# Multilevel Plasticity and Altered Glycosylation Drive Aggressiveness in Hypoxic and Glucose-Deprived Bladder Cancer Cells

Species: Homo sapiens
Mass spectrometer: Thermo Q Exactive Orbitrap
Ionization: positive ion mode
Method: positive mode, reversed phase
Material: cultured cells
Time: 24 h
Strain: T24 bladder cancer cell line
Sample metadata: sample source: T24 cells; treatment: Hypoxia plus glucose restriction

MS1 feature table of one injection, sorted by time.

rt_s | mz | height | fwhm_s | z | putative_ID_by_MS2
95 | 182.0812 | 5.2e5 | 5 | - |
98 | 163.0389 | 5.1e6 | 95 | - |
99 | 176.0318 | 7.9e5 | 5 | - |
104 | 166.0863 | 1.1e7 | 5 | 1 | C9H12NO2+
104 | 120.0810 | 1.1e7 | 5 | 1 |
104 | 103.0547 | 4.5e5 | 4 | - |
108 | 131.9744 | 1.5e6 | 251 | - |
108 | 220.1178 | 7.4e5 | 4 | - |
109 | 144.0655 | 4.8e5 | 5 | - |
112 | 79.0219 | 2.6e6 | 48 | - |
112 | 232.1543 | 7.0e5 | 7 | - |
115 | 120.0238 | 6.0e6 | 154 | - |
115 | 171.9929 | 2.0e6 | 247 | - |
118 | 188.0707 | 1.6e6 | 4 | - |
118 | 205.0971 | 1.2e6 | 4 | - |
120 | 200.0473 | 1.2e8 | 4 | 1 | Fenclonine, C9H10ClNO2 [M+H]+
120 | 154.0418 | 3.3e7 | 4 | 1 |
120 | 84.0814 | 4.6e6 | 95 | - |
120 | 118.0654 | 2.2e6 | 5 | 1 | C8H8N+
120 | 119.0733 | 1.1e6 | 4 | - |
120 | 141.0102 | 5.7e5 | 4 | - |
120 | 283.9995 | 4.8e5 | 4 | - |
120 | 137.0153 | 4.7e5 | 4 | - |
120 | 299.9720 | 4.6e5 | 4 | - |
121 | 242.0109 | 3.7e5 | 4 | - |
124 | 167.1067 | 6.3e5 | 27 | 1 |
126 | 110.5221 | 3.8e5 | 9 | - |
127 | 174.1853 | 1.2e6 | 9 | 1 |
129 | 149.0744 | 4.7e5 | 4 | - |
130 | 155.1066 | 5.2e5 | 27 | - |
131 | 130.1592 | 5.0e6 | 20 | 1 |
134 | 114.0917 | 9.5e6 | 404 | 1 |
136 | 158.0029 | 5.9e5 | 187 | - |
137 | 183.1016 | 1.1e6 | 19 | 1 |
139 | 122.0967 | 4.4e6 | 31 | 1 |
140 | 141.9586 | 6.9e6 | 80 | - |
141 | 89.5074 | 3.7e6 | 54 | - |
143 | 102.0135 | 3.5e6 | 197 | - |
143 | 81.5213 | 2.8e6 | 55 | - |
143 | 214.0629 | 1.3e6 | 4 | - | C10H13ClNO2+
143 | 114.9644 | 5.9e5 | 290 | - |
143 | 216.0600 | 4.2e5 | 4 | - |
143 | 215.1254 | 3.5e5 | 10 | - |
143 | 109.0228 | 3.4e5 | 24 | - |
151 | 240.1805 | 7.9e5 | 8 | - |
151 | 170.1176 | 6.2e5 | 5 | - |
153 | 107.0860 | 5.0e5 | 30 | - |
153 | 164.1434 | 3.8e5 | 419 | - |
154 | 123.1171 | 8.5e5 | 11 | 1 |
154 | 109.0228 | 4.1e5 | 11 | - |
156 | 81.5213 | 3.3e6 | 13 | - |
158 | 97.5149 | 4.7e5 | 306 | - |
163 | 211.1329 | 5.9e5 | 15 | 1 |
163 | 270.0421 | 4.9e5 | 5 | - |
163 | 109.0228 | 4.3e5 | 15 | - |
165 | 89.5073 | 4.0e6 | 6 | - |
168 | 116.1073 | 6.6e5 | 18 | - |
169 | 89.5074 | 3.9e6 | 4 | - |
170 | 143.0490 | 1.0e6 | 9 | - |
170 | 131.5413 | 4.9e5 | 9 | - |
172 | 112.9672 | 3.4e6 | 138 | - |
172 | 165.0910 | 2.3e6 | 9 | 1 | C10H13O2+
172 | 111.9687 | 1.6e6 | 300 | - |
172 | 267.0538 | 5.4e5 | 9 | 1 |
173 | 89.5073 | 4.0e6 | 8 | - |
173 | 251.1851 | 6.2e5 | 9 | 1 |
175 | 309.1264 | 6.9e5 | 6 | - |
177 | 218.2114 | 1.0e6 | 5 | - |
177 | 135.0805 | 8.4e5 | 259 | 1 |
177 | 109.0227 | 4.9e5 | 10 | - |
182 | 262.2374 | 3.4e5 | 5 | - |
183 | 98.5126 | 6.6e6 | 136 | - |
183 | 81.5212 | 3.2e6 | 28 | - |
184 | 198.0009 | 3.5e5 | 207 | - |
187 | 125.9864 | 7.9e6 | 92 | - |
189 | 284.0578 | 7.6e5 | 5 | - |
191 | 114.9673 | 5.5e5 | 300 | - |
193 | 216.1958 | 1.1e6 | 6 | - | C12H26NO2+
194 | 163.1328 | 3.6e5 | 9 | - |
198 | 84.0814 | 4.3e6 | 26 | - |
198 | 230.8899 | 3.4e5 | 227 | - |
199 | 110.5221 | 7.2e5 | 71 | - |
201 | 198.1489 | 5.1e5 | 6 | - |
202 | 102.1282 | 3.3e6 | 143 | - |
204 | 236.1128 | 5.0e5 | 214 | - |
206 | 259.0163 | 4.6e5 | 6 | - |
208 | 163.0389 | 4.5e6 | 26 | - |
209 | 102.0343 | 5.1e6 | 76 | - |
209 | 81.5213 | 3.6e6 | 26 | - |
209 | 82.5378 | 1.1e6 | 417 | - |
211 | 90.5265 | 4.3e6 | 127 | - |
212 | 113.9640 | 2.0e7 | 140 | - |
212 | 84.9603 | 8.3e5 | 398 | - |
212 | 179.9903 | 3.5e5 | 216 | - |
212 | 136.0299 | 3.5e5 | 11 | - |
213 | 110.5221 | 7.7e5 | 14 | - |
215 | 154.9902 | 1.7e7 | 90 | - |
215 | 125.9864 | 8.4e6 | 26 | - |
215 | 167.0128 | 4.6e6 | 83 | - |
215 | 89.5073 | 4.5e6 | 19 | - |
215 | 123.0406 | 3.0e6 | 96 | - |
215 | 247.9432 | 1.1e6 | 198 | - |
215 | 169.9773 | 9.3e5 | 320 | - |
215 | 130.1227 | 5.9e5 | 10 | - |
215 | 199.9753 | 5.5e5 | 280 | - |
216 | 143.0396 | 1.2e7 | 205 | 1 |
216 | 163.0753 | 5.4e5 | 13 | - |
216 | 219.9483 | 5.1e5 | 196 | - |
216 | 136.0121 | 4.7e5 | 9 | - |
216 | 99.0142 | 4.5e5 | 208 | - |
216 | 113.9568 | 4.0e5 | 8 | - |
217 | 171.1492 | 6.6e5 | 29 | - |
217 | 136.0316 | 3.7e5 | 6 | - |
218 | 110.5221 | 8.0e5 | 28 | - |
220 | 136.0216 | 2.6e7 | 206 | - |
220 | 141.9586 | 6.4e6 | 35 | - |
221 | 98.5126 | 6.8e6 | 48 | - |
222 | 113.9640 | 2.0e7 | 163 | - |
222 | 89.5073 | 4.5e6 | 10 | - |
222 | 120.0239 | 4.0e6 | 83 | 1 |
223 | 180.9898 | 6.9e5 | 272 | - |
225 | 112.9672 | 3.5e6 | 267 | - |
226 | 81.5213 | 3.7e6 | 14 | - |
226 | 79.0219 | 2.9e6 | 31 | 1 |
227 | 231.9709 | 5.5e5 | 191 | - |
228 | 89.5076 | 4.4e6 | 5 | - |
231 | 89.5073 | 4.6e6 | 13 | - |
231 | 212.1645 | 5.9e5 | 6 | - |
233 | 81.5212 | 3.6e6 | 11 | - |
233 | 246.2426 | 6.8e5 | 6 | - |
236 | 88.5097 | 3.4e5 | 260 | - |
237 | 287.8886 | 5.9e5 | 218 | - |
238 | 244.2059 | 1.3e6 | 8 | 1 |
238 | 216.1958 | 3.9e5 | 6 | - |
242 | 143.9968 | 8.5e5 | 423 | - |
247 | 167.0128 | 5.1e6 | 35 | - |
247 | 89.5074 | 4.8e6 | 25 | - |
247 | 81.5213 | 3.9e6 | 14 | - |
247 | 150.0372 | 2.5e6 | 206 | - |
247 | 203.9760 | 4.3e5 | 189 | - |
247 | 155.9906 | 4.2e5 | 276 | - |
248 | 125.9864 | 8.7e6 | 35 | - |
248 | 90.5265 | 4.6e6 | 112 | - |
248 | 152.9949 | 1.2e6 | 279 | 1 |
251 | 98.0141 | 1.3e6 | 425 | - |
253 | 141.9587 | 6.2e6 | 21 | - |
253 | 110.5221 | 8.5e5 | 55 | - |
255 | 82.0145 | 5.4e5 | 376 | - |
258 | 182.9852 | 1.0e7 | 296 | - |
260 | 84.0814 | 4.3e6 | 355 | - |
262 | 144.1383 | 9.1e5 | 8 | 1 |
263 | 89.5074 | 4.9e6 | 19 | - |
263 | 226.1801 | 4.4e6 | 8 | 1 | C13H24NO2+
263 | 244.1906 | 2.9e6 | 8 | 1 | C13H26NO3+
266 | 98.5126 | 6.6e6 | 145 | - |
270 | 216.1595 | 4.1e5 | 8 | - |
272 | 212.0198 | 2.0e6 | 9 | 1 |
276 | 141.9587 | 5.9e6 | 121 | - |
276 | 173.1649 | 3.6e5 | 9 | - |
277 | 125.9864 | 8.8e6 | 236 | - |
277 | 81.5213 | 3.8e6 | 27 | - |
277 | 138.9953 | 8.9e5 | 266 | - |
280 | 163.0390 | 4.6e6 | 288 | - |
281 | 89.5074 | 4.7e6 | 31 | - |
281 | 183.9888 | 5.3e5 | 270 | - |
284 | 111.0808 | 5.7e5 | 383 | - |
285 | 109.0228 | 6.7e5 | 228 | - |
285 | 197.0009 | 3.5e5 | 223 | - |
286 | 81.5212 | 3.8e6 | 6 | - |
286 | 73.5326 | 4.4e5 | 323 | - |
287 | 274.2739 | 5.4e6 | 9 | 1 |
287 | 89.0089 | 9.0e5 | 367 | - |
289 | 271.9163 | 1.5e6 | 192 | - |
291 | 154.9902 | 1.9e7 | 200 | 1 |
291 | 318.3001 | 1.7e6 | 7 | 1 |
291 | 230.2478 | 8.2e5 | 9 | 1 |
291 | 300.9203 | 4.6e5 | 173 | - |
292 | 151.0353 | 1.8e6 | 394 | - |
295 | 102.0918 | 8.8e5 | 834 | - | C5H12NO+
296 | 188.1070 | 4.4e5 | 698 | - |
301 | 110.0204 | 1.0e7 | 286 | - |
301 | 81.5213 | 3.8e6 | 15 | - |
301 | 301.1408 | 8.1e5 | 168 | 1 |
301 | 99.0142 | 4.3e5 | 14 | - |
304 | 79.0219 | 3.1e6 | 76 | 1 |
304 | 328.9150 | 4.1e5 | 180 | - |
306 | 81.5212 | 3.8e6 | 5 | - |
307 | 89.5074 | 4.3e6 | 10 | - |
307 | 110.5221 | 8.6e5 | 21 | - |
310 | 158.1540 | 1.2e6 | 10 | 1 |
310 | 142.1227 | 1.2e6 | 496 | - | C8H16NO+
310 | 312.9427 | 5.9e5 | 250 | - |
312 | 192.1383 | 5.8e6 | 8 | 1 | C12H18NO+
312 | 81.5213 | 3.7e6 | 14 | - |
313 | 440.2770 | 1.7e6 | 8 | 1 | LPC 12:0, C20H42NO7P [M+H]+
313 | 260.1289 | 4.3e5 | 8 | - |
315 | 99.0142 | 4.1e5 | 36 | - |
316 | 228.1959 | 6.7e5 | 15 | 1 |
316 | 250.1777 | 3.7e5 | 14 | - |
317 | 128.1072 | 1.3e6 | 482 | - | C7H14NO+
